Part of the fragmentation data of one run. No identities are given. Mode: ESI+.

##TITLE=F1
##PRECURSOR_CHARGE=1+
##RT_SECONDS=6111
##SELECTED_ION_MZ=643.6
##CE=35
201.2;11.1
265.2;15.5
335.4;59.9
336.4;100.0
389.2;9.9
401.2;13.4
411.3;15.6
431.5;10.0
496.7;15.3
542.6;11.6
574.5;15.7
585.6;21.5
591.2;13.1
594.8;12.4
609.3;13.8
626.1;31.9
627.3;76.5
643.7;20.2

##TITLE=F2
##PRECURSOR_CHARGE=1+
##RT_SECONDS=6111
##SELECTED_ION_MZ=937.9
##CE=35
274.1;11.7
330.2;8.1
333.3;6.2
335.2;9.8
417.2;100.0
431.3;41.6
433.3;15.1
435.2;18.8
449.2;18.1
451.1;6.4
519.4;7.0
620.7;8.7
643.4;7.0
685.6;8.7
881.5;10.0
919.9;18.7
920.9;6.5
937.9;9.2

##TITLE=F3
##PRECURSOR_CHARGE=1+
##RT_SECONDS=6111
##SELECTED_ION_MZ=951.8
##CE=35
431.0;10.7
433.2;6.4
447.2;4.0
539.7;3.6
557.5;2.9
683.0;2.1
683.7;2.3
697.2;6.9
697.8;4.2
701.5;5.6
755.5;4.3
767.7;2.7
933.5;2.6
935.8;100.0
936.7;2.9

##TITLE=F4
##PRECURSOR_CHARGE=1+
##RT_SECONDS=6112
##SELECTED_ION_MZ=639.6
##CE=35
265.2;10.3
282.3;100.0
283.3;52.9
333.4;11.5
335.4;23.5
371.2;21.9
372.4;13.7
389.3;23.2
390.2;23.4
391.2;14.5
408.1;16.1
409.0;20.7
594.9;27.6
595.7;90.8
612.2;24.0
613.2;11.8
622.6;22.5
623.5;51.6

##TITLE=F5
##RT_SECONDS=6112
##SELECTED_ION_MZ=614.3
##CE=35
254.2;4.2
282.2;62.2
283.4;30.8
284.3;8.6
305.3;4.6
307.5;30.8
327.2;4.1
414.9;4.6
415.5;15.0
533.2;5.0
546.7;5.5
552.1;4.2
567.5;4.7
578.5;12.4
595.1;13.3
595.7;100.0
596.9;80.3
597.6;28.8

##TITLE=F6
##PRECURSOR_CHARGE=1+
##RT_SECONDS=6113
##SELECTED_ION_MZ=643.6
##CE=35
209.1;6.9
308.9;11.7
321.3;7.3
335.4;100.0
336.4;84.6
337.6;21.2
386.3;6.4
409.1;6.8
454.7;6.5
459.3;21.6
481.2;8.6
523.1;18.3
574.3;6.9
587.7;6.6
608.3;8.6
616.9;6.5
626.4;36.7
627.4;39.3

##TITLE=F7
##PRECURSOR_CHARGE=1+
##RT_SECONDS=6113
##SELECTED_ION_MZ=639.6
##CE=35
247.3;7.8
265.3;4.6
282.2;100.0
333.5;8.1
370.2;7.2
371.3;17.5
372.3;6.2
387.3;7.4
388.1;5.0
389.3;24.2
390.4;18.8
406.8;16.1
594.8;89.7
611.5;17.0
612.7;16.0
621.4;31.9
622.5;29.6
623.4;9.0

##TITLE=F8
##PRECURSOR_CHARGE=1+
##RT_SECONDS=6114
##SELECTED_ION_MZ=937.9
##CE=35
336.4;9.4
375.3;6.7
388.6;12.5
417.3;100.0
431.2;15.8
433.6;7.2
435.1;10.0
451.4;6.7
532.4;9.8
549.7;8.5
677.5;8.8
721.0;10.1
807.4;9.0
843.8;9.9
849.6;7.1
878.7;10.7
880.1;9.7
919.8;60.7

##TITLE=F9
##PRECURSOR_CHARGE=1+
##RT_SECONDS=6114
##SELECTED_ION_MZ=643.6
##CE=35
213.0;11.6
335.4;23.3
337.6;13.2
419.1;12.9
437.3;9.1
445.5;26.4
456.4;9.7
529.6;15.1
550.3;25.0
553.4;9.9
555.5;8.9
573.9;10.4
584.9;17.9
586.8;10.9
587.8;16.0
609.9;22.6
627.6;100.0
628.4;37.3

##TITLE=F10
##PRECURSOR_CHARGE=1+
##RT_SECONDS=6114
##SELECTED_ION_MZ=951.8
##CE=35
281.8;3.9
344.1;4.9
431.2;25.5
432.1;11.3
451.5;8.8
495.1;3.1
581.3;2.9
669.7;7.1
684.4;14.4
685.1;5.5
702.6;3.6
703.8;4.3
707.0;4.3
917.7;4.1
926.8;3.1
935.9;17.1
936.7;100.0
937.9;86.8

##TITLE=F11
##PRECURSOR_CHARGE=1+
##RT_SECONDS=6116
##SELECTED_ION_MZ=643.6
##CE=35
241.2;10.2
327.5;16.5
335.5;100.0
336.4;58.5
337.4;31.6
356.2;15.5
441.1;8.8
509.7;10.1
523.3;11.0
569.0;11.3
591.3;19.7
608.7;29.2
609.3;19.9
613.4;12.2
626.0;32.1
626.6;63.3
627.4;43.9
643.7;20.0

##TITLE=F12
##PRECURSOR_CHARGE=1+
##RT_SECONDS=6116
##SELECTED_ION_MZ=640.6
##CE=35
247.3;7.8
282.2;100.0
333.5;9.9
359.1;4.9
369.4;9.0
371.3;15.4
388.4;4.6
389.3;28.7
390.2;16.0
406.6;12.6
407.3;9.6
594.7;95.0
604.8;6.5
611.4;17.6
612.5;13.9
621.5;30.8
622.6;40.5
623.3;5.6

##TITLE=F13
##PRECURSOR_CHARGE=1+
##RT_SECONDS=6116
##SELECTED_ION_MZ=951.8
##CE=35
430.5;3.5
431.3;16.3
432.3;5.3
433.2;3.8
449.1;8.7
506.7;2.5
518.1;3.0
520.9;3.3
697.6;6.6
698.7;9.5
701.2;6.0
702.3;2.6
706.6;3.1
792.8;3.5
934.8;8.7
935.9;100.0
936.8;72.2
937.4;6.8

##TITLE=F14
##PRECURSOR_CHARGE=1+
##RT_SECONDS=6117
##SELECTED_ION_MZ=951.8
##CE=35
430.7;9.2
431.8;15.6
432.5;4.7
447.1;2.9
448.5;3.4
450.6;4.7
466.1;4.4
471.9;7.5
504.2;7.8
653.7;2.7
698.6;3.3
699.5;7.6
702.7;6.8
900.8;2.6
908.5;2.8
936.1;15.8
936.8;64.6
937.9;100.0

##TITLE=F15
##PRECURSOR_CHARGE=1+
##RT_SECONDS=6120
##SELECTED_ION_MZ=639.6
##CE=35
247.3;6.3
265.2;4.9
282.3;95.7
333.4;9.0
369.2;13.2
370.3;4.5
371.3;12.5
387.4;6.1
389.3;27.9
390.4;14.5
406.4;4.7
407.1;14.0
407.9;8.9
594.7;100.0
611.6;25.9
612.6;18.6
621.5;40.0
622.5;37.4

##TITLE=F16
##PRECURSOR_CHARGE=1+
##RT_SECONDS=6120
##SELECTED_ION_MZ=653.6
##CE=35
190.8;8.4
201.1;19.0
205.1;9.0
215.2;12.4
219.0;17.0
232.9;11.9
319.2;14.4
355.3;29.9
369.4;13.0
371.4;13.1
383.3;100.0
384.5;31.0
389.2;18.6
401.2;47.3
402.4;14.9
407.3;8.6
635.8;24.3
636.6;53.7

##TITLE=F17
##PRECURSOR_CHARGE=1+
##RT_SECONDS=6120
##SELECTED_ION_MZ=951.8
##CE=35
429.3;2.1
431.0;20.3
432.3;4.4
433.7;2.6
434.9;3.4
447.0;5.7
461.0;3.1
507.2;2.6
697.2;6.3
698.7;4.8
701.4;8.3
702.3;5.8
934.4;6.4
935.8;100.0
936.8;78.0

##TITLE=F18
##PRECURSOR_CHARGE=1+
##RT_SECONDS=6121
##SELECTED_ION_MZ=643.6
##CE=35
295.2;13.4
315.1;7.0
330.2;8.3
335.4;16.7
336.3;10.4
337.6;13.5
382.9;8.2
413.4;6.5
517.5;8.2
524.4;10.2
563.9;8.0
575.5;6.7
585.8;10.9
587.5;12.2
589.3;9.0
609.4;11.3
627.4;100.0
628.5;8.7

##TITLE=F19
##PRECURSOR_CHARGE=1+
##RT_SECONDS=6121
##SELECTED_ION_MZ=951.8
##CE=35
431.3;6.8
432.2;17.7
433.1;4.9
459.4;4.7
466.2;4.0
503.2;8.8
651.8;4.7
684.4;5.9
698.1;5.6
698.7;4.6
701.7;11.0
705.6;3.9
721.3;4.0
926.8;3.6
935.0;6.2
935.7;9.2
936.9;100.0
937.9;83.2

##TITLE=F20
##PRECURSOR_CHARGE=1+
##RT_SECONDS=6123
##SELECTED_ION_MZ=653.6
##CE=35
201.2;18.0
215.1;18.7
219.1;8.4
229.1;14.2
313.3;8.2
341.2;9.6
355.3;20.7
369.3;12.7
383.4;100.0
384.4;22.6
389.3;16.1
390.6;12.3
401.2;28.8
402.5;22.9
407.0;10.1
619.2;9.2
635.9;36.5
636.7;33.4

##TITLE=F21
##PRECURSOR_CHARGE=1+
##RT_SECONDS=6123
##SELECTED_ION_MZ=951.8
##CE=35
431.4;9.2
432.4;20.3
433.3;10.2
447.1;4.3
683.7;4.4
698.6;11.4
702.5;12.1
703.4;11.1
736.7;5.1
854.2;4.8
880.0;4.3
895.4;6.1
910.4;5.8
934.2;5.4
935.2;7.2
936.2;14.1
936.8;100.0
937.7;83.6

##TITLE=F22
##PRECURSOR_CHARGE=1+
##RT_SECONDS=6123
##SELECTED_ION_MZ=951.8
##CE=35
357.0;3.1
375.1;5.6
431.2;22.8
432.2;5.2
433.5;5.5
448.5;5.8
449.3;4.5
451.2;3.3
490.4;3.9
552.5;2.7
623.8;3.5
653.5;3.1
697.6;7.9
698.4;5.8
701.4;10.1
769.6;4.4
935.8;75.5
936.9;100.0

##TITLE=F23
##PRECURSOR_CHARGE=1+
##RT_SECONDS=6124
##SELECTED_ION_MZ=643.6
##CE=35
206.3;9.9
307.0;9.2
335.5;19.6
336.5;18.4
337.2;10.6
338.4;12.2
369.3;8.3
375.1;9.8
377.2;8.7
463.5;35.3
489.7;15.6
545.5;11.3
585.8;9.5
587.6;15.7
608.9;24.3
609.9;10.7
626.9;28.9
627.6;100.0

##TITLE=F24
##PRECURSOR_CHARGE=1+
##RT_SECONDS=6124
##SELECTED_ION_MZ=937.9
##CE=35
289.1;5.8
319.1;6.2
399.6;4.9
417.0;100.0
418.3;10.9
431.1;57.9
432.1;26.0
434.4;5.1
435.8;9.3
449.0;7.6
459.4;5.1
549.3;8.1
655.7;7.0
669.3;27.2
685.6;26.7
742.7;5.9
824.3;7.9
878.0;8.3

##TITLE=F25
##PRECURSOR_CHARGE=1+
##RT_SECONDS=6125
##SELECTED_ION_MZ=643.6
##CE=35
265.4;4.1
274.9;3.7
283.2;22.0
307.1;4.9
308.3;4.9
311.3;6.3
335.4;100.0
336.4;18.8
434.2;4.4
489.5;4.3
542.2;4.9
572.9;7.4
597.8;9.3
606.9;7.5
607.8;9.4
625.6;30.3
626.6;11.7
643.7;11.7

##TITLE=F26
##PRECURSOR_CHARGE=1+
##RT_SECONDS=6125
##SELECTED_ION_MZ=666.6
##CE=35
233.2;10.6
310.3;88.2
337.5;11.8
372.2;12.5
389.6;27.4
390.4;16.9
397.5;26.0
596.6;15.4
610.3;11.5
611.5;10.5
612.1;23.4
614.3;10.6
622.7;64.0
632.3;15.7
637.4;12.8
649.7;51.8
650.6;100.0
651.5;10.1

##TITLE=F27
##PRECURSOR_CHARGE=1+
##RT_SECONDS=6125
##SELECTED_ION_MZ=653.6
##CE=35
187.0;10.4
201.0;23.4
215.1;25.0
219.1;14.0
229.1;9.6
333.3;10.9
341.0;12.0
355.4;17.2
369.4;15.0
383.3;100.0
384.3;46.5
389.3;29.0
401.2;39.3
402.3;13.7
407.4;10.2
618.7;9.2
635.7;24.5
636.5;57.3

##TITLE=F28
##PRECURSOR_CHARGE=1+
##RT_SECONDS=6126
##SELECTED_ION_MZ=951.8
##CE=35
431.1;7.5
432.2;11.5
434.3;4.0
448.7;9.0
449.3;4.4
653.7;7.1
654.6;4.6
686.4;5.4
697.5;5.1
698.8;9.5
699.6;4.9
701.4;4.3
702.6;7.8
823.4;3.9
917.6;3.9
936.1;17.8
936.9;100.0
938.0;74.2

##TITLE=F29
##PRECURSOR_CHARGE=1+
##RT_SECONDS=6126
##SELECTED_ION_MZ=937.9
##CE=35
281.3;5.4
357.0;5.7
417.2;100.0
418.1;18.3
431.2;47.1
432.1;23.9
433.1;5.3
433.8;4.6
435.0;19.3
436.4;8.0
449.2;16.1
472.0;7.1
489.8;8.2
668.6;4.7
685.7;11.1
711.5;4.4
716.4;5.7
921.1;5.7

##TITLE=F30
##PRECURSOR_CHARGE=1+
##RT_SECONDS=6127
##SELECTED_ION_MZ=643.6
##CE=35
282.1;4.7
308.4;6.2
309.4;2.9
335.4;100.0
336.3;25.9
382.1;2.1
417.2;2.3
527.5;2.8
565.2;2.8
570.2;2.3
597.6;4.3
607.5;4.6
614.7;2.2
625.4;16.6
626.4;7.6
643.6;6.2

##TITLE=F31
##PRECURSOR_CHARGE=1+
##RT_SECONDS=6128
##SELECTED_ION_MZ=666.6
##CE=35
279.3;14.4
310.2;29.8
311.4;16.0
321.2;9.9
389.3;21.8
390.3;9.8
397.1;14.0
408.0;19.4
413.2;11.5
417.2;10.8
499.4;10.3
568.5;10.1
615.5;24.6
622.5;70.8
632.3;21.3
649.7;28.3
650.5;100.0
651.4;41.3

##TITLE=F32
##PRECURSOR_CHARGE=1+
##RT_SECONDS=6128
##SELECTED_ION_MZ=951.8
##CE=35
391.4;2.4
429.1;2.0
431.1;22.5
433.3;3.4
446.8;3.2
503.2;3.7
683.4;9.4
697.5;12.1
701.4;8.3
754.8;2.3
934.0;2.1
935.8;100.0
951.7;3.3

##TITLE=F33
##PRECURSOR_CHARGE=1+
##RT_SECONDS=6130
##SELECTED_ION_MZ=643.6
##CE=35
283.6;17.2
301.0;7.6
327.6;10.1
331.1;9.0
335.5;100.0
336.5;30.5
395.6;8.1
517.3;8.4
546.3;7.6
559.3;10.0
573.0;23.9
590.1;7.8
593.6;8.4
597.7;24.7
624.9;14.8
625.6;59.5
626.4;22.2
643.6;29.2

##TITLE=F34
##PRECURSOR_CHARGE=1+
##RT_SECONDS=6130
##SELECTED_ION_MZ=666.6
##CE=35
311.3;13.0
337.3;23.1
389.4;57.4
397.5;21.6
406.5;17.3
407.1;18.7
417.2;11.5
508.4;18.2
525.5;12.7
586.8;11.0
596.4;16.7
611.5;12.6
617.6;11.9
621.6;14.1
631.2;12.1
649.0;27.0
649.6;100.0
650.5;11.8

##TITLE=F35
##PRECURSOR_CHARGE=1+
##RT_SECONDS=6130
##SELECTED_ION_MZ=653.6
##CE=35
201.1;14.0
205.1;9.9
215.0;17.9
229.1;11.2
285.3;8.7
317.1;8.2
333.4;7.9
355.2;23.8
359.3;7.9
369.3;15.3
371.2;8.9
382.8;8.6
383.4;97.0
389.3;13.2
401.4;35.7
407.0;18.4
634.8;100.0
635.6;81.9

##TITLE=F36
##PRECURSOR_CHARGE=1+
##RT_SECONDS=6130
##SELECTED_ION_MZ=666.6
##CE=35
282.3;18.2
310.4;44.5
311.5;9.7
361.2;14.1
376.7;11.0
389.4;16.3
390.4;14.1
400.6;11.6
406.7;11.3
415.3;16.6
586.9;15.3
605.1;10.6
607.4;13.3
622.8;73.6
633.3;15.6
649.7;50.7
650.6;100.0
651.6;15.5

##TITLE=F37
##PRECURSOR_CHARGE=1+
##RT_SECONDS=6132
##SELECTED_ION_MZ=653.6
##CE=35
187.0;9.1
201.1;18.0
205.0;9.2
214.9;14.1
219.1;11.6
243.3;9.1
265.3;15.5
341.4;11.0
355.4;16.3
369.3;16.1
371.4;15.7
383.3;100.0
389.2;28.7
401.3;32.4
443.4;12.4
599.5;11.7
634.9;83.5
635.7;89.6

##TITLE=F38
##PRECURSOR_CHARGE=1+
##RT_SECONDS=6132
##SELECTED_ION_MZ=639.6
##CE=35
189.0;2.9
205.0;4.0
249.2;2.6
369.3;11.4
371.4;26.7
373.4;5.7
387.3;6.0
389.4;68.2
391.2;3.1
401.3;4.1
406.7;31.5
430.0;2.8
568.8;2.7
593.6;5.6
603.6;5.4
611.6;38.6
621.4;100.0
622.5;4.3

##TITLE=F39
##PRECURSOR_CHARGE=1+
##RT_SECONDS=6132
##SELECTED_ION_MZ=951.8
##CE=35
430.9;15.1
431.6;5.7
433.0;3.1
447.2;4.7
449.0;2.5
472.7;3.0
493.5;2.1
697.7;6.1
701.4;4.9
752.4;4.2
779.8;2.5
916.7;2.3
933.6;4.6
935.0;3.8
935.9;100.0

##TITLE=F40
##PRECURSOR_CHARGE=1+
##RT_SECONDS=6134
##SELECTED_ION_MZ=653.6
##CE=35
200.9;18.9
205.1;10.8
215.0;11.6
219.0;16.6
229.1;12.7
233.2;11.5
243.1;10.0
313.2;10.1
333.2;14.9
341.3;8.2
355.4;22.0
369.3;14.6
383.3;100.0
389.4;19.7
401.3;27.4
406.9;9.0
634.9;60.2
635.6;79.2

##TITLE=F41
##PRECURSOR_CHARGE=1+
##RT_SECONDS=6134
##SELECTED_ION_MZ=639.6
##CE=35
201.0;4.8
219.1;5.3
249.3;7.2
285.5;3.5
311.4;4.9
327.3;6.3
341.2;4.7
369.3;18.4
371.2;31.8
373.2;5.4
387.1;12.9
388.7;9.6
389.3;61.8
406.1;6.1
406.9;43.0
430.0;9.3
611.6;50.3
621.4;100.0

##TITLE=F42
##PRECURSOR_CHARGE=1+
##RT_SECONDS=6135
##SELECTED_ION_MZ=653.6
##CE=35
201.1;34.5
215.0;17.9
219.0;20.5
229.1;8.7
232.9;14.4
299.1;11.6
327.2;11.2
341.1;9.7
355.2;20.4
369.2;17.2
371.4;8.7
383.2;100.0
384.4;28.1
389.4;13.6
401.1;33.6
402.3;8.6
635.8;34.1
636.7;25.1

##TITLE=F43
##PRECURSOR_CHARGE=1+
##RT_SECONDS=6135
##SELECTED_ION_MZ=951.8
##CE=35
431.1;14.7
449.1;6.4
683.4;4.0
697.6;10.8
701.6;2.4
933.1;2.2
933.9;4.5
935.9;100.0

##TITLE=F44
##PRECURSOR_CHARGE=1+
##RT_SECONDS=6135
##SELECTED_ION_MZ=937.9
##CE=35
401.4;5.4
415.2;5.8
417.2;90.8
431.1;37.4
435.0;15.6
449.3;8.2
458.3;20.1
472.3;8.1
625.6;100.0
643.0;5.6
657.2;6.3
666.0;8.9
683.8;5.8
685.9;25.6
708.7;8.6
739.7;5.9
803.6;6.1
864.0;17.6

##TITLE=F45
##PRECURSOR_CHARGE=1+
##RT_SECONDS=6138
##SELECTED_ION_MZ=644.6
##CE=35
301.0;29.1
309.4;40.6
327.6;29.0
328.3;26.4
335.5;69.7
336.5;100.0
337.4;45.8
409.4;14.0
463.4;15.2
523.2;23.1
574.1;14.0
577.4;35.2
598.4;21.4
608.6;37.6
609.2;37.8
625.6;24.6
626.4;93.9
627.2;91.7

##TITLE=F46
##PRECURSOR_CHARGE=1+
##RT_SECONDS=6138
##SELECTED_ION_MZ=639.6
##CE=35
201.0;4.2
247.2;3.4
249.2;3.9
341.2;3.4
369.5;7.6
371.3;30.6
373.4;3.8
387.2;11.3
389.2;67.6
390.9;4.8
406.9;32.3
429.9;5.0
551.3;3.3
593.4;6.3
603.7;3.4
611.6;47.0
621.4;100.0
639.4;4.4

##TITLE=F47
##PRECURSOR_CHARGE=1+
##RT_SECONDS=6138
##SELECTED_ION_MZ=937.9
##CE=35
370.7;9.7
415.2;17.6
417.1;100.0
431.1;55.9
435.3;13.2
449.4;7.9
472.2;8.4
625.6;73.1
643.0;12.1
649.7;7.8
655.9;8.8
669.2;11.0
683.8;8.6
693.8;8.5
698.1;8.9
863.9;15.2
919.6;18.9
920.6;16.9

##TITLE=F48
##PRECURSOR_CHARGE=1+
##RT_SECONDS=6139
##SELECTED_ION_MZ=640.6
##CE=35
282.3;67.8
283.4;27.9
333.4;7.8
335.5;10.5
370.1;7.9
371.4;10.9
373.4;10.8
389.2;14.3
390.3;14.9
391.3;9.5
408.0;8.3
408.8;7.8
594.9;20.9
595.6;100.0
612.5;12.5
613.5;10.9
622.5;34.8
623.6;45.0

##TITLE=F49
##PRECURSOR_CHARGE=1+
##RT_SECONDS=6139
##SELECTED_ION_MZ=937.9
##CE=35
279.0;8.1
374.3;6.2
417.1;100.0
418.3;23.3
431.2;67.3
432.1;6.3
434.7;6.6
436.0;8.5
448.1;7.1
449.1;32.9
458.2;8.7
625.4;25.3
626.4;21.2
643.0;23.7
644.3;18.9
685.6;16.0
686.7;10.9
740.3;7.6

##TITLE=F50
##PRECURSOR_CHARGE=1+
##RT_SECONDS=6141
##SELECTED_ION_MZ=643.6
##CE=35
240.0;13.1
301.0;13.2
335.3;100.0
336.5;92.2
337.4;22.8
435.1;15.5
472.7;14.1
523.1;21.6
574.1;19.7
577.2;14.4
581.0;23.0
586.9;16.5
607.7;14.8
609.2;28.4
625.3;16.3
626.4;83.7
627.3;96.1
643.9;46.2

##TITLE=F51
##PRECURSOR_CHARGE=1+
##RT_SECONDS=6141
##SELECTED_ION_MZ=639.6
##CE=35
247.2;7.3
249.3;7.4
265.2;7.6
281.8;9.8
282.4;92.5
369.3;12.8
371.3;27.2
372.2;10.3
387.2;6.8
389.4;37.8
390.4;11.6
406.8;19.3
407.8;10.0
594.7;100.0
611.5;29.9
612.6;20.0
621.5;47.1
622.5;34.4

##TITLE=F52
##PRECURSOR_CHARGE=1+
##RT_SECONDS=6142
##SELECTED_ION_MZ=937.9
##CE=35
417.2;100.0
431.2;58.3
433.3;8.7
434.8;13.9
449.1;12.8
483.6;7.1
546.6;9.9
625.4;31.1
642.7;6.7
669.6;17.9
685.7;10.7
708.5;5.5
767.6;6.7
788.4;7.5
863.9;16.8
873.2;6.4
919.6;20.9
920.3;17.7

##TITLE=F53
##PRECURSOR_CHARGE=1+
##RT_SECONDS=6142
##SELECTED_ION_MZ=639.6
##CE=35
249.3;11.0
282.2;91.4
283.3;58.0
333.6;10.5
335.4;13.6
370.2;8.0
371.3;16.8
373.3;10.2
389.3;13.5
390.3;17.2
391.2;11.3
594.7;24.3
595.6;100.0
612.5;26.0
613.6;17.9
622.5;32.3
623.5;45.2
624.6;9.3

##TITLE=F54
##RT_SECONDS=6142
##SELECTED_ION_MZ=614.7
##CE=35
221.2;18.1
266.7;24.5
283.1;16.4
307.4;70.3
308.3;14.2
321.4;12.7
333.5;29.9
335.5;10.4
351.0;13.4
357.5;11.1
375.1;11.1
415.3;26.6
554.2;10.8
568.7;16.8
573.7;15.7
579.2;30.0
596.6;100.0
597.3;87.1

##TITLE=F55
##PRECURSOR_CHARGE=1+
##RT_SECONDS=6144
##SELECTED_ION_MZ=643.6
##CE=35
210.0;10.0
224.9;7.9
335.5;85.6
336.4;23.7
337.5;15.1
392.4;10.3
470.5;10.0
505.2;11.6
523.3;19.0
537.4;13.9
572.4;9.5
584.0;11.8
586.3;9.9
598.7;8.3
609.0;13.7
626.6;100.0
627.4;41.7
643.6;16.7

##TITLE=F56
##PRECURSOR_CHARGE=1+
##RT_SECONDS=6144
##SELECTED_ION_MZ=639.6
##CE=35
247.2;6.6
265.3;9.1
282.2;100.0
333.4;5.1
369.2;12.9
371.3;17.2
372.3;8.1
387.2;10.1
388.6;5.3
389.3;36.5
390.3;13.6
406.9;16.2
407.8;7.3
594.6;90.1
611.6;23.9
612.5;16.7
621.5;49.1
622.5;38.1

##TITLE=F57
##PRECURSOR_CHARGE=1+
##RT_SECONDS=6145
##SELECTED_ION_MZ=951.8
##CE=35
431.1;32.1
432.2;13.8
433.3;5.3
443.0;4.0
447.1;7.0
448.3;6.3
449.4;4.0
489.2;4.2
697.7;11.3
698.6;6.9
701.1;5.6
702.2;5.1
831.4;4.8
924.3;4.7
933.9;3.8
934.8;4.4
935.8;95.6
936.8;100.0

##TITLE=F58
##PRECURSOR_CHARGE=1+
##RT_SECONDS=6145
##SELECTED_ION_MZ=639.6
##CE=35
282.4;100.0
283.3;27.7
335.4;10.7
370.7;10.7
371.3;9.8
372.3;12.6
373.3;7.4
389.2;18.7
390.3;17.9
391.5;11.4
407.1;10.4
408.0;8.1
594.8;22.0
595.8;73.3
612.4;19.9
613.6;15.6
622.5;36.7
623.4;39.6

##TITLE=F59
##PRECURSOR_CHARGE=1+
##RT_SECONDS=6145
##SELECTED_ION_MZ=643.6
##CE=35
249.2;7.3
307.4;7.3
335.5;8.3
337.3;7.1
379.3;8.0
445.5;12.1
463.4;9.8
503.4;6.9
548.4;9.1
567.2;7.2
569.8;6.8
587.6;7.0
599.6;7.0
609.7;20.4
611.5;7.2
626.9;41.0
627.6;100.0
628.5;28.6

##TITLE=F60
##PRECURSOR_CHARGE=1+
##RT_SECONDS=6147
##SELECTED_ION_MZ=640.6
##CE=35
247.4;6.7
265.3;7.4
282.2;100.0
369.3;9.4
370.5;4.8
371.3;14.1
372.4;5.1
387.3;4.9
388.4;5.6
389.3;33.2
390.2;10.7
406.9;15.9
408.1;9.3
594.6;91.3
611.5;25.4
612.4;16.1
621.5;37.4
622.5;30.0

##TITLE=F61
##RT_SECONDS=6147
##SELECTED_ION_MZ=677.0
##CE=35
199.1;8.3
219.5;6.0
266.7;5.9
307.3;10.8
330.3;5.6
380.1;6.4
417.3;6.0
506.2;15.1
507.5;5.4
558.1;15.4
573.3;8.4
575.1;8.8
621.5;7.9
630.7;5.8
633.3;8.7
640.8;20.1
658.6;100.0
659.7;12.3

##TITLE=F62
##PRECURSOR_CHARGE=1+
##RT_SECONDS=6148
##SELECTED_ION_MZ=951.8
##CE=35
430.9;17.0
431.8;7.4
433.2;12.7
434.5;6.4
435.2;4.2
450.1;14.0
541.1;4.6
682.7;6.3
698.8;10.4
699.7;5.2
701.4;7.0
702.4;6.7
703.3;5.3
716.5;4.7
934.5;5.2
935.9;19.0
936.9;100.0
938.0;76.6

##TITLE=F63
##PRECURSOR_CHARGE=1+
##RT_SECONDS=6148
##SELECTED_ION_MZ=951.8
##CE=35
431.1;20.2
432.0;5.1
446.9;3.2
449.4;6.9
502.6;2.2
697.7;8.5
701.4;11.3
702.5;6.9
933.6;2.5
935.8;100.0
936.9;51.9

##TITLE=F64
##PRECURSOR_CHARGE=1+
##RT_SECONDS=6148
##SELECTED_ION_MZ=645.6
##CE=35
283.4;14.8
298.2;8.3
316.4;9.2
335.4;11.2
336.6;13.4
337.4;67.9
403.6;13.7
453.3;8.5
457.3;12.0
517.6;13.3
532.0;10.7
569.6;9.5
581.2;9.2
587.5;8.2
608.6;9.3
609.3;18.0
627.0;15.1
627.7;100.0

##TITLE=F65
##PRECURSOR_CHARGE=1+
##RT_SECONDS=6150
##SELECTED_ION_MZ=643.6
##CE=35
283.5;7.6
301.3;11.6
327.2;24.0
335.5;100.0
336.5;26.0
392.0;5.4
433.2;5.1
455.1;5.6
495.8;4.3
573.3;6.1
583.5;8.3
585.6;4.5
607.5;4.3
614.6;5.1
624.8;5.1
625.5;50.6
626.3;12.3
643.6;12.4

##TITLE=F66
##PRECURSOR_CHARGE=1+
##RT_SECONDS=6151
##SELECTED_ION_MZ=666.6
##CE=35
310.3;24.3
337.2;6.7
373.5;6.2
389.3;10.5
390.4;16.2
407.9;16.7
466.4;7.8
488.0;7.3
497.1;7.1
593.2;8.3
605.2;8.1
612.1;6.9
619.4;7.4
622.7;49.4
632.8;10.4
649.6;100.0
650.7;63.5
651.4;9.1

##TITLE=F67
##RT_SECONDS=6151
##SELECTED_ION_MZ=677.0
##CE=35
283.5;12.6
411.2;8.4
441.2;12.2
476.6;11.9
480.4;10.3
533.3;12.3
578.1;10.5
592.0;14.3
602.4;39.1
616.6;15.1
622.9;13.9
630.2;17.4
631.5;13.3
632.4;18.7
640.5;33.4
641.7;21.9
658.6;100.0
659.5;35.3

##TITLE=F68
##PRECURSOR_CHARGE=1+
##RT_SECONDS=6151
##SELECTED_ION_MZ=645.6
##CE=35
184.5;10.7
297.5;11.2
310.4;10.0
328.3;10.2
336.2;13.7
337.4;9.9
343.3;9.4
387.2;13.8
392.5;11.1
445.7;9.8
463.4;20.7
491.4;8.3
512.1;8.9
561.5;13.5
584.5;7.8
609.8;21.5
627.5;100.0
629.0;18.3

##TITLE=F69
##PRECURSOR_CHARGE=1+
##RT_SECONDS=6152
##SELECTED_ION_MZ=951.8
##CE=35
431.0;18.8
432.1;12.5
446.8;3.0
449.2;6.7
472.9;2.4
489.4;3.4
621.6;3.6
697.4;6.6
698.6;7.5
701.4;11.8
702.2;6.7
755.6;4.5
918.7;4.2
933.7;3.6
934.8;9.8
935.9;100.0
936.9;73.4
952.2;3.4

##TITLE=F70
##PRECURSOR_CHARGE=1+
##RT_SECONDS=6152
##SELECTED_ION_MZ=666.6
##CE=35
334.5;3.5
335.4;4.8
336.3;2.6
498.4;5.7
647.7;100.0
648.7;45.7

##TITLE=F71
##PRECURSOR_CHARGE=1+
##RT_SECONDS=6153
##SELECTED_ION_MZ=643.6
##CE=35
282.3;7.3
283.3;16.8
284.2;6.0
301.2;13.6
321.3;7.2
327.4;13.7
335.4;100.0
336.5;9.3
527.3;10.6
555.7;9.1
579.7;5.8
583.9;8.3
589.5;7.2
597.1;16.6
597.8;12.7
624.7;6.5
625.5;46.7
643.4;12.3

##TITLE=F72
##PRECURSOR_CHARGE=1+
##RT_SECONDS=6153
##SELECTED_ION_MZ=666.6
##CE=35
293.2;6.0
310.3;30.0
336.8;6.4
389.2;37.3
407.0;6.3
429.5;6.0
584.6;7.8
587.4;7.0
610.5;5.9
615.3;6.6
622.0;7.7
622.7;32.7
623.7;7.1
632.6;9.5
633.4;11.7
640.5;6.6
649.7;100.0
650.7;91.3

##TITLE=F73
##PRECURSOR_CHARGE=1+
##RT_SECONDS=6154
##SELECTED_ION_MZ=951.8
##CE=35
311.1;3.6
363.5;4.4
430.5;4.7
431.5;9.8
432.4;6.1
504.1;4.3
698.6;4.1
699.7;8.0
701.6;4.0
702.5;6.4
751.5;7.1
781.7;5.0
863.9;4.0
877.5;4.0
935.0;7.2
935.8;5.7
937.0;100.0
937.8;62.0

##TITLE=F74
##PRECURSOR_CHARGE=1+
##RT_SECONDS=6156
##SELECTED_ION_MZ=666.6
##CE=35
334.5;3.8
335.4;3.5
498.5;2.7
647.7;100.0
648.6;57.8

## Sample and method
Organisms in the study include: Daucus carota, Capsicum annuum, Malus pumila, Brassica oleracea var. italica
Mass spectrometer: LTQ-FT (Thermo Fisher Scientific)
Sample: isolate: KDRI2022_SE62_KP007; tissue: flesh of fruit; organism: Vitis sp.
Data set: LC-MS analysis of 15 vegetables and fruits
